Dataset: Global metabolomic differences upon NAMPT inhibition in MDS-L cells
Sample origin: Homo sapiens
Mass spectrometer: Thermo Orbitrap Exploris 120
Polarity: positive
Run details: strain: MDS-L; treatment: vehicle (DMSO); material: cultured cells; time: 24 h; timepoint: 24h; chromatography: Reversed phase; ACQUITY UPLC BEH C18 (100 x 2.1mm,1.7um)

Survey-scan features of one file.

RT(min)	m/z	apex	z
1.76	363.237	1.7e5	-
1.76	176.074	1.3e5	-
1.76	146.118	1.3e5	-
1.76	195.993	1.2e5	-
1.76	389.254	1.1e5	3
1.76	227.983	1.1e5	-
1.76	284.186	8.6e4	-
1.76	284.207	8.2e4	-
1.76	217.003	7.0e4	-
1.76	289.858	6.7e4	-
1.76	289.690	6.1e4	-
1.76	197.993	3.9e4	-
1.76	107.020	3.8e4	-
1.76	149.023	2.6e4	-
1.76	80.050	1.3e5	-
1.76	114.074	9.7e4	-
1.76	275.110	8.0e4	-
1.76	109.515	6.5e4	-
1.76	178.991	6.4e4	-
1.76	112.967	6.1e4	-
1.76	134.973	4.3e4	-
1.76	176.952	2.5e4	-
1.77	115.964	3.6e5	-
1.77	156.991	2.4e5	-
1.77	328.203	1.8e5	-
1.77	117.960	1.4e5	-
1.77	391.495	1.2e5	-
1.77	111.039	1.0e5	-
1.77	157.989	8.9e4	-
1.77	115.076	8.9e4	-
1.77	175.977	7.6e4	-
1.77	224.128	6.3e4	-
1.77	101.060	5.2e4	-
1.77	102.536	5.0e4	-
1.77	138.055	3.8e4	-
1.77	95.044	3.2e4	-
1.77	154.990	4.5e5	-
1.77	305.157	4.5e5	-
1.77	283.175	3.8e5	-
1.77	300.202	3.6e5	-
